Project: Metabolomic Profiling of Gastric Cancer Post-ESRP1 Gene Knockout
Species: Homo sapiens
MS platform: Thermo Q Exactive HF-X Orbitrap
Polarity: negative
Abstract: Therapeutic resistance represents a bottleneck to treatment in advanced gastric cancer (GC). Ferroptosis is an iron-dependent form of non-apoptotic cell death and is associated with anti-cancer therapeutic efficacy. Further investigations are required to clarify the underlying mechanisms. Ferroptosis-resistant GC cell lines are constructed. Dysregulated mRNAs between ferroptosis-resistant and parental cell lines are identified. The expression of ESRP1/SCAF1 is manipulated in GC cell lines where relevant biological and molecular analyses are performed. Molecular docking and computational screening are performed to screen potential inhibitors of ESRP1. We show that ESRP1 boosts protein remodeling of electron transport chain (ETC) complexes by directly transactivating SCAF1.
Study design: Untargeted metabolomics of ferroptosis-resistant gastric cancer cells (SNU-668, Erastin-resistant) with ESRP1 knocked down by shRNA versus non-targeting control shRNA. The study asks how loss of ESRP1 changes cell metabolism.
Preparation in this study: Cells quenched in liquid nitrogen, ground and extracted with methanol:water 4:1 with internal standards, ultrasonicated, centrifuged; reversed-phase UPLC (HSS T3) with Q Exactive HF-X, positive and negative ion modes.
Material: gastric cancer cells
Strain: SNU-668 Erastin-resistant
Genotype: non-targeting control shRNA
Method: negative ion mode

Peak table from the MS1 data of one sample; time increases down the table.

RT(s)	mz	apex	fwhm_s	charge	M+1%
352	226.809	1.1e6	10	-	-
352	273.134	4.5e5	2	-	-
352	260.863	4.4e5	6	-	-
352	89.008	3.3e5	30	-	-
352	155.874	2.9e5	16	-	-
352	269.891	3.7e6	8	1	30
352	261.860	1.6e6	7	1	24
352	296.910	1.4e6	9	-	-
352	201.113	8.5e5	3	-	-
352	288.879	4.7e5	6	-	-
352	227.809	4.2e5	5	-	-
352	253.828	4.0e5	8	-	-
352	249.833	3.5e5	7	-	-
352	294.796	3.3e5	6	-	-
353	236.838	2.5e6	9	1	20
353	163.839	2.2e6	31	-	-
353	298.907	8.6e5	8	-	-
353	222.814	7.3e5	10	-	-
353	282.770	4.6e5	7	-	-
353	228.806	4.6e5	8	-	-
353	198.876	4.4e5	13	-	-
353	311.974	4.2e5	12	-	-
353	225.812	3.6e5	9	-	-
353	159.905	3.6e6	17	-	-
353	206.908	2.1e6	12	1	14
353	259.862	1.2e6	8	-	-
353	218.934	1.1e6	95	-	-
353	160.803	1.0e6	22	-	-
353	162.799	1.0e6	11	-	-
353	138.890	3.9e5	12	-	-
353	284.767	3.2e5	10	-	-
353	401.087	3.0e5	2	-	-
354	161.842	2.4e6	29	-	-
354	154.969	9.9e5	14	-	-
354	160.805	9.0e5	14	-	-
354	209.094	7.1e5	15	-	-
354	321.923	4.9e5	3	-	-
354	228.160	4.4e5	2	-	-
354	264.867	3.9e5	13	-	-
354	297.911	3.9e5	8	-	-
354	217.937	3.8e5	10	-	-
354	244.809	3.0e5	14	-	-
354	313.111	2.9e5	5	-	-
354	94.930	7.2e5	37	-	-
354	116.034	4.8e5	19	-	-
354	319.926	4.4e5	2	-	-
354	182.896	3.1e5	11	-	-
354	213.113	2.9e5	4	-	-
355	131.889	1.7e6	57	-	-
355	355.205	6.9e5	2	-	-
355	233.927	6.8e5	11	-	-
355	126.880	5.4e5	28	-	-
355	163.001	5.1e5	21	-	-
355	243.956	4.0e5	14	-	-
355	357.061	3.6e5	2	-	-
355	269.085	2.0e6	3	1	16
355	128.034	1.8e6	127	-	-
355	256.835	6.6e5	12	-	-
355	258.832	5.2e5	7	-	-
355	246.806	5.1e5	13	-	-
355	254.838	5.0e5	10	-	-
355	210.902	4.8e5	10	-	-
355	266.864	4.8e5	11	-	-
355	196.879	4.2e5	9	-	-
355	367.158	3.9e5	3	-	-
355	162.848	3.4e5	3	-	-
355	134.883	1.1e6	11	-	-
355	688.200	5.5e5	5	-	-
355	251.831	5.4e5	8	-	-
355	327.127	5.0e5	4	-	-
355	369.228	4.2e5	9	-	-
355	186.931	3.8e5	7	-	-
355	370.177	3.0e5	3	-	-
355	89.039	3.0e5	60	-	-
355	148.043	2.9e5	13	-	-
356	186.924	2.4e6	15	-	-
356	104.953	1.9e6	11	-	-
356	707.178	1.6e6	5	1	46
356	162.876	9.3e5	23	-	-
356	667.189	7.4e5	5	1	46
356	96.927	5.5e5	26	-	-
356	215.128	4.2e5	3	-	-
356	76.133	4.1e5	5	-	-
356	158.908	1.8e6	17	-	-
356	162.847	4.7e5	7	-	-
356	314.794	4.4e5	11	-	-
356	305.081	4.4e5	2	-	-
356	357.221	4.3e5	2	-	-
356	248.803	3.2e5	16	-	-
356	371.243	3.2e5	7	-	-
357	159.102	3.2e5	4	-	-
357	385.168	3.0e5	3	-	-
357	229.134	2.8e5	3	-	-
357	152.972	1.1e6	15	-	-
357	335.062	8.9e5	2	-	-
357	458.001	5.7e5	3	-	-
357	395.017	5.3e5	2	-	-
357	641.210	4.4e5	3	-	-
357	343.212	3.0e5	11	-	-
358	177.091	3.2e6	2	1	11
358	121.028	2.9e6	2	-	-
358	369.042	2.4e6	2	-	-
358	325.033	2.3e6	2	1	29
358	289.069	2.2e6	2	-	-
358	329.233	1.8e6	4	1	27
358	342.023	1.6e6	2	-	-
358	385.917	1.4e6	3	-	-
358	393.020	1.4e6	2	-	-
358	325.147	1.2e6	4	-	-
358	318.998	1.0e6	2	-	-
358	295.014	9.6e5	2	-	-
358	456.003	8.9e5	2	-	-
358	382.991	8.0e5	3	-	-
358	344.020	6.8e5	2	-	-
358	483.022	6.4e5	3	-	-
358	306.059	6.3e5	2	-	-
358	207.066	6.2e5	3	-	-
358	267.087	6.2e5	2	-	-
358	384.989	6.2e5	2	-	-
358	208.786	6.1e5	16	-	-
358	428.984	6.0e5	3	-	-
358	182.883	5.7e5	13	-	-
358	430.981	5.6e5	3	-	-
358	147.081	4.9e5	2	-	-
358	147.008	4.7e5	2	-	-
358	352.052	4.6e5	2	-	-
358	171.102	4.5e5	8	-	-
358	188.035	4.3e5	3	-	-
358	164.963	4.3e5	6	-	-
358	418.955	4.2e5	2	-	-
358	77.039	4.0e5	2	-	-
358	306.762	3.9e5	10	-	-
358	439.013	3.6e5	2	-	-
358	149.096	3.4e5	2	-	-
358	218.800	3.2e5	8	-	-
358	186.931	3.1e5	2	-	-
358	371.153	2.9e5	7	-	-
358	222.829	2.9e5	9	-	-
358	283.101	2.2e6	2	-	-
358	134.036	7.2e5	2	-	-
358	346.954	6.1e5	2	-	-
358	415.263	5.1e5	5	-	-
358	161.875	4.8e5	31	-	-
358	229.144	3.2e5	14	-	-
358	365.209	3.1e5	2	-	-
359	172.867	5.7e5	28	-	-
359	248.080	3.8e5	10	-	-
359	860.262	2.9e5	3	-	-
359	327.163	7.5e5	5	-	-
359	431.170	6.3e5	2	-	-
359	193.959	4.7e5	39	-	-
359	160.905	3.6e5	14	-	-
360	185.927	2.2e6	14	1	12
360	341.142	7.0e5	5	-	-
360	304.765	4.5e5	13	-	-
360	283.854	2.8e5	10	-	-
360	206.789	1.2e6	17	-	-
360	185.081	1.1e6	3	-	-
360	204.791	1.0e6	16	-	-
360	159.878	8.3e5	29	-	-
360	1019.297	7.4e5	4	1	69
360	173.117	6.5e5	6	-	-
360	193.086	6.0e5	2	-	-
360	111.008	3.6e5	2	-	-
360	164.875	3.3e5	21	-	-
360	212.002	3.3e5	10	-	-
360	184.972	2.8e5	15	-	-
361	374.245	2.2e6	2	1	23
361	410.221	1.4e6	3	1	23
361	361.103	1.4e6	2	-	-
361	420.250	7.8e5	3	-	-
361	363.100	5.5e5	2	-	-
361	211.061	5.0e5	2	-	-
361	183.926	4.2e5	6	-	-
361	388.122	2.8e5	2	-	-
361	162.800	8.7e5	20	-	-
361	191.854	8.7e5	28	-	-
361	244.137	8.7e5	2	-	-
361	90.986	7.2e5	31	-	-
361	212.943	4.4e5	13	-	-
361	160.851	3.9e5	4	-	-
361	333.207	3.0e5	7	-	-
361	195.820	2.9e5	4	-	-
361	280.114	2.9e5	2	-	-
361	341.179	1.9e6	7	1	20
361	297.116	1.9e6	3	-	-
361	355.158	1.1e6	9	1	24
361	170.870	9.5e5	24	-	-
362	574.037	7.2e5	3	-	-
362	576.034	5.7e5	3	-	-
362	357.174	5.2e5	4	-	-
362	91.006	3.4e5	12	-	-
362	243.160	3.2e5	2	-	-
362	162.801	8.9e5	11	-	-
362	160.880	7.6e5	12	-	-
362	182.885	4.8e5	7	-	-
363	209.930	3.2e5	3	-	-
363	351.217	2.9e5	4	-	-
363	209.939	1.6e6	13	-	-
363	293.176	9.3e5	2	-	-
363	160.805	9.0e5	5	-	-
363	141.867	7.7e5	29	-	-
363	223.848	5.7e5	8	-	-
363	160.833	5.2e5	3	-	-
363	221.851	5.2e5	3	-	-
363	162.830	4.9e5	9	-	-
363	162.831	4.1e5	4	-	-
363	197.796	3.4e5	3	-	-
363	340.736	3.1e5	3	-	-
363	164.797	3.1e5	9	-	-
363	201.112	2.8e5	11	-	-
364	209.894	2.1e6	3	-	-
364	209.937	1.3e6	14	-	-
364	163.955	5.9e5	3	-	-
364	213.950	5.4e5	12	-	-
364	143.864	5.1e5	26	-	-
364	355.194	2.6e6	5	1	22
364	543.195	7.9e5	3	-	-
364	187.133	5.1e5	5	-	-
364	457.310	3.7e6	3	1	37
364	269.131	3.3e6	3	1	17
364	410.298	1.2e6	3	-	-
364	485.237	1.2e6	2	-	-
364	446.275	1.2e6	2	-	-
364	479.292	8.0e5	3	-	-
364	587.177	7.3e5	3	-	-
364	645.136	4.8e5	2	-	-
364	824.621	4.6e5	2	-	-
364	603.152	4.4e5	3	-	-
364	507.223	4.0e5	2	-	-
364	601.154	3.7e5	3	-	-
364	350.246	3.0e5	4	-	-
365	311.132	2.0e6	3	1	20
365	527.222	1.7e6	3	1	26
365	369.173	1.4e6	14	1	21
365	315.253	7.6e5	3	-	-
365	585.180	6.7e5	3	-	-
365	474.300	6.7e5	3	-	-
365	505.226	5.6e5	3	-	-
365	496.282	5.4e5	2	-	-
365	545.193	5.1e5	3	-	-
365	275.135	3.9e5	2	-	-
365	573.180	7.1e5	3	-	-
365	185.865	6.7e5	18	-	-
365	371.189	6.1e5	5	-	-
365	91.019	5.9e5	11	-	-
365	554.241	3.4e5	3	-	-
366	209.960	1.1e6	5	-	-
366	311.222	3.5e5	9	-	-
366	742.538	6.6e5	13	-	-
366	90.987	5.3e5	5	-	-
366	159.844	4.7e5	14	-	-
366	116.927	3.5e6	3	-	-
366	80.916	2.8e6	13	-	-
366	78.918	2.4e6	11	-	-
366	372.148	3.9e5	4	-	-
366	346.727	3.2e5	12	-	-
366	126.921	3.1e5	7	-	-
366	140.871	2.9e5	15	-	-
367	228.813	3.3e5	21	-	-
367	475.296	3.0e5	3	-	-
368	255.233	2.5e6	3	1	19
368	325.148	1.8e6	3	1	16
368	215.165	6.5e5	6	-	-
368	195.799	6.5e5	7	-	-
368	437.322	5.1e5	2	-	-
368	327.217	5.1e5	5	-	-
368	473.299	4.0e5	3	-	-
368	789.502	3.2e5	9	-	-
368	197.818	8.2e5	5	-	-
368	380.220	6.8e5	3	-	-
368	163.846	5.3e5	4	-	-
368	217.865	3.9e5	2	-	-
368	113.925	3.4e5	2	-	-
369	197.858	1.6e6	7	-	-
369	277.144	1.1e6	2	-	-
369	199.858	7.1e5	8	-	-
369	233.154	6.3e5	5	-	-
369	281.248	6.1e5	3	-	-
369	716.522	5.2e5	14	-	-
369	161.849	4.9e5	14	-	-
369	200.805	1.7e6	20	-	-
369	203.798	1.4e6	20	-	-
369	498.262	1.3e6	3	1	30
369	199.815	5.4e5	9	-	-
369	332.236	4.7e5	4	-	-
369	375.184	4.2e5	4	-	-
369	116.071	3.7e5	24	-	-
369	762.484	3.1e5	9	-	-
369	518.606	3.0e5	6	-	-
370	198.808	3.6e6	20	-	-
370	197.803	2.8e6	8	-	-
370	386.164	1.2e6	5	1	21
370	197.796	1.1e6	9	-	-
370	224.826	4.7e5	16	-	-
370	857.518	3.8e5	8	-	-
370	94.942	3.6e5	10	-	-
370	324.762	3.3e5	17	-	-
370	358.707	3.1e5	12	-	-
370	444.673	2.9e5	12	-	-
370	96.921	3.4e6	20	-	-
370	788.499	5.3e5	11	-	-
370	202.802	4.9e5	19	-	-
370	199.814	4.5e5	10	-	-
370	474.262	4.0e5	4	-	-
370	323.106	4.0e5	3	-	-
370	288.769	3.5e5	14	-	-
370	360.704	2.9e5	7	-	-
371	197.755	1.7e6	16	-	-
371	295.227	1.1e6	3	-	-
371	199.751	7.9e5	19	-	-
371	326.759	6.9e5	20	-	-
371	175.839	6.1e5	16	-	-
371	309.153	4.3e5	4	-	-
371	616.981	3.7e5	2	-	-
371	241.181	3.6e5	4	-	-
371	221.154	7.6e5	3	-	-
371	173.842	7.0e5	14	-	-
371	199.755	6.9e5	7	-	-
371	344.730	4.8e5	19	-	-
371	222.829	4.5e5	19	-	-
371	743.541	4.3e5	16	-	-
371	355.111	4.2e5	4	-	-
371	313.147	3.4e5	6	-	-
371	552.285	3.3e5	4	-	-
371	94.908	3.2e5	9	-	-
371	327.767	3.2e5	4	-	-
371	416.174	2.8e5	5	-	-
371	524.277	3.7e6	3	1	36
371	135.894	3.0e6	4	-	-
371	398.265	1.9e6	3	1	22
371	176.836	1.7e6	16	-	-
371	400.179	1.5e6	4	1	24
371	461.278	7.0e5	3	-	-
371	243.755	6.8e5	16	-	-
371	582.236	4.3e5	2	-	-
371	80.960	3.8e5	23	-	-
371	568.266	3.6e5	2	-	-
371	458.650	3.6e5	17	-	-
371	400.691	3.5e5	14	-	-
371	283.264	3.0e5	4	-	-
372	197.758	1.5e6	6	-	-
372	253.217	9.3e5	4	-	-
372	319.227	7.2e5	5	-	-
372	494.252	5.9e5	4	-	-
372	146.999	4.5e5	6	-	-
372	160.880	4.3e5	4	-	-
372	327.233	4.1e5	4	-	-
372	146.934	3.9e5	6	-	-
372	250.145	3.9e5	3	-	-
372	260.767	3.4e5	12	-	-
372	884.537	3.1e5	9	-	-
372	384.221	3.1e5	3	-	-
372	345.243	3.0e5	4	-	-
372	309.174	1.2e6	3	-	-
372	569.272	1.1e6	5	1	46
372	452.278	1.1e6	3	-	-
372	303.233	6.6e5	4	-	-
372	512.298	6.3e5	2	-	-
372	588.330	4.4e5	2	-	-
372	389.200	3.2e5	4	-	-
372	504.267	3.1e5	2	-	-
372	794.545	3.0e5	3	-	-
373	578.301	1.0e6	3	1	36
373	558.236	9.9e5	3	-	-
373	203.844	8.7e5	8	-	-
373	814.515	8.6e5	10	-	-
373	353.200	6.2e5	5	-	-
373	555.271	4.5e5	3	-	-
373	460.647	4.1e5	19	-	-
373	118.926	3.8e5	8	-	-
373	677.247	3.5e5	3	-	-
373	508.220	3.5e5	6	-	-
373	338.812	3.1e5	11	-	-
373	560.232	3.0e5	2	-	-
373	334.205	2.8e5	4	-	-
373	538.314	3.4e6	4	1	25
373	526.293	2.6e6	3	1	27
373	104.953	2.4e6	18	-	-
373	215.868	7.0e5	4	-	-
373	585.255	4.4e5	2	-	-
373	286.184	4.4e5	5	-	-
373	586.244	4.0e5	4	-	-
373	197.792	3.7e5	10	-	-
373	421.226	3.5e5	4	-	-
373	214.879	3.2e5	22	-	-
373	119.921	2.9e5	20	-	-
373	298.247	2.8e5	3	-	-
374	327.163	3.6e6	4	1	18
374	595.288	1.4e6	4	1	38
374	360.221	1.4e6	3	1	16
374	481.256	9.5e5	4	-	-
374	520.267	8.3e5	3	-	-
374	534.236	6.6e5	3	-	-
374	825.547	4.3e5	11	-	-
374	379.156	3.7e5	3	-	-
374	817.517	3.1e5	2	-	-
374	177.836	3.1e5	9	-	-
374	195.796	2.9e5	3	-	-
374	369.127	2.0e6	5	1	24
